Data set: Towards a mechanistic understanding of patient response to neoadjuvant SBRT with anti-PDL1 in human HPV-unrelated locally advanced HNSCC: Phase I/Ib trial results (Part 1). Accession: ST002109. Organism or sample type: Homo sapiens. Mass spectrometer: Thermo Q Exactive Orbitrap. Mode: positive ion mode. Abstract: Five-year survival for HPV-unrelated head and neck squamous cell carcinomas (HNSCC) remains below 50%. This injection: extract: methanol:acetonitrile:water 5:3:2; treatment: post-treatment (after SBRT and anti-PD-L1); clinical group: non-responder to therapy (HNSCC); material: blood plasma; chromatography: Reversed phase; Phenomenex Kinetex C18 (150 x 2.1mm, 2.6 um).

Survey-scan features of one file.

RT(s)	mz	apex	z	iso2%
99	299.080	7.5e4	-	-
99	218.086	6.1e4	-	-
99	88.113	5.2e4	-	-
99	169.061	4.9e4	-	-
99	201.148	4.7e4	-	-
99	185.117	4.0e4	-	-
99	97.040	3.8e4	-	-
99	111.081	3.6e4	-	-
99	181.988	3.4e4	-	-
99	71.050	3.0e4	-	-
99	143.040	2.7e4	-	-
100	98.512	1.5e5	-	-
100	157.061	5.4e4	-	-
100	264.180	5.2e4	-	-
100	131.974	5.2e4	-	-
100	94.046	3.2e5	-	-
100	194.118	2.3e5	-	-
100	411.172	9.4e4	-	-
100	126.103	3.4e4	-	-
100	85.040	2.9e4	-	-
100	135.117	2.7e4	-	-
100	106.050	2.2e4	-	-
100	110.020	2.3e5	-	-
100	194.525	4.7e4	-	-
100	114.057	3.4e4	-	-
101	293.238	1.4e5	-	-
101	108.045	9.7e4	-	-
101	465.128	7.6e4	-	-
101	129.102	6.4e4	-	-
101	207.033	3.3e4	-	-
101	83.039	2.7e4	-	-
101	901.235	4.7e4	-	-
101	210.112	4.6e4	-	-
101	141.054	3.7e4	-	-
101	170.081	6.1e4	-	-
101	269.210	5.6e4	-	-
102	293.233	2.4e5	-	-
102	582.206	1.8e5	-	-
102	181.072	1.8e5	-	-
102	111.056	1.6e5	-	-
102	113.964	1.5e5	-	-
102	337.062	1.1e5	-	-
102	86.061	1.0e5	-	-
102	264.181	9.8e4	-	-
102	656.225	9.2e4	1	-
102	225.043	7.1e4	-	-
102	629.152	6.2e4	-	-
102	208.133	5.5e4	-	-
102	162.076	5.3e4	-	-
102	122.097	5.0e4	-	-
102	204.123	4.3e4	-	-
102	75.947	2.6e4	-	-
102	147.076	2.5e5	-	-
102	232.154	2.2e5	-	-
102	178.084	1.7e5	-	-
102	292.962	1.7e5	-	-
102	127.050	1.3e5	-	-
102	240.180	1.3e5	-	-
102	69.046	1.2e5	-	-
102	233.077	9.8e4	-	-
102	111.021	9.7e4	-	-
102	522.088	9.4e4	-	-
102	124.076	9.1e4	-	-
102	367.991	6.0e4	-	-
102	557.174	5.9e4	-	-
102	116.053	5.5e4	-	-
102	111.541	5.3e4	-	-
102	584.205	5.1e4	-	-
102	115.058	4.3e4	-	-
102	233.086	4.1e4	-	-
102	174.012	2.3e5	-	-
102	113.071	2.0e5	-	-
102	110.060	2.0e5	-	-
102	100.113	9.9e4	-	-
102	120.081	9.9e4	-	-
102	89.507	9.3e4	-	-
102	192.138	6.8e4	-	-
102	114.063	5.4e4	-	-
102	370.023	4.4e4	-	-
102	125.043	4.1e4	-	-
103	166.086	2.1e5	-	-
103	126.091	1.1e5	-	-
103	89.060	1.0e5	-	-
103	127.075	9.1e4	-	-
103	170.117	8.9e4	-	-
103	130.065	7.6e4	-	-
103	271.227	7.4e4	-	-
103	151.075	6.7e4	-	-
103	151.061	4.9e4	-	-
103	82.639	4.1e4	-	-
103	178.414	3.9e4	-	-
103	180.065	3.7e4	-	-
103	122.071	3.2e4	-	-
103	144.080	2.1e5	-	-
103	446.121	7.6e4	-	-
103	281.050	6.3e4	-	-
103	214.122	6.0e4	-	-
103	213.185	5.6e4	-	-
103	125.107	5.2e4	-	-
103	181.026	4.7e4	-	-
103	149.060	3.5e4	-	-
103	119.086	3.3e5	-	-
103	130.065	2.9e5	-	-
103	170.060	2.7e5	-	-
103	154.990	2.7e5	-	-
103	143.073	2.5e5	-	-
103	206.094	2.3e5	-	-
103	355.070	2.3e5	-	-
103	464.223	2.0e5	-	-
103	232.027	1.9e5	-	-
103	497.187	1.7e5	-	-
103	206.085	1.6e5	-	-
103	556.173	1.4e5	-	-
103	583.207	1.3e5	-	-
103	256.174	1.2e5	-	-
103	789.278	1.2e5	-	-
103	150.128	1.1e5	-	-
103	91.055	9.6e4	-	-
103	703.212	6.5e4	-	-
103	704.211	5.5e4	-	-
103	209.154	4.4e4	-	-
104	261.145	3.2e5	-	-
104	155.106	3.2e5	-	-
104	88.040	3.1e5	-	-
104	95.086	2.6e5	-	-
104	109.102	2.0e5	-	-
104	179.091	2.0e5	-	-
104	151.035	1.3e5	-	-
104	195.113	9.4e4	-	-
104	156.102	5.8e4	-	-
104	140.034	5.0e4	-	-
104	217.106	5.0e4	-	-
104	155.081	4.9e4	-	-
104	97.065	4.7e4	-	-
104	183.138	4.6e4	-	-
104	447.116	4.5e4	-	-
104	264.089	4.2e4	-	-
104	150.055	4.2e4	-	-
104	184.097	4.1e4	-	-
104	300.201	3.2e5	-	-
104	283.175	2.6e5	-	-
104	178.134	1.6e5	-	-
104	102.536	1.1e5	-	-
104	168.077	6.3e4	-	-
104	156.065	6.1e4	-	-
104	95.061	5.5e4	-	-
104	87.081	4.2e4	-	-
104	100.076	3.2e5	-	-
104	290.303	3.1e5	-	-
104	295.931	2.8e5	-	-
104	112.112	2.3e5	-	-
104	295.129	2.1e5	-	-
104	244.154	2.1e5	-	-
104	135.102	1.8e5	-	-
104	124.087	1.3e5	-	-
104	167.107	6.3e4	-	-
104	75.101	6.0e4	-	-
104	165.091	4.3e4	-	-
105	151.096	2.8e5	-	-
105	327.201	1.1e5	-	-
105	175.071	1.0e5	-	-
105	198.992	3.5e4	-	-
105	72.082	2.5e5	-	-
105	313.084	2.3e5	-	-
105	88.076	2.3e5	-	-
105	102.128	1.9e5	-	-
105	203.066	1.8e5	-	-
105	199.069	1.4e5	-	-
105	97.992	1.3e5	-	-
105	629.104	1.3e5	-	-
105	337.014	1.3e5	-	-
105	116.107	1.2e5	-	-
105	223.988	8.7e4	-	-
105	143.107	8.7e4	-	-
105	128.107	8.7e4	-	-
105	175.012	8.6e4	-	-
105	194.525	7.4e4	-	-
105	381.985	6.8e4	-	-
105	269.210	6.5e4	-	-
105	168.065	6.4e4	-	-
105	199.180	6.4e4	-	-
105	329.029	6.4e4	-	-
105	94.547	6.4e4	-	-
105	99.081	6.0e4	-	-
105	593.156	6.0e4	-	-
105	158.538	5.9e4	-	-
105	631.192	5.8e4	-	-
105	183.102	5.7e4	-	-
105	133.086	5.5e4	-	-
105	73.399	4.8e4	-	-
105	233.138	4.3e4	-	-
105	125.038	4.3e4	-	-
105	157.086	3.8e4	-	-
105	130.159	2.8e5	-	-
105	432.280	2.7e5	-	-
105	175.053	2.5e5	-	-
105	123.041	2.0e5	-	-
105	190.071	1.6e5	-	-
105	263.139	1.4e5	-	-
105	72.045	1.2e5	-	-
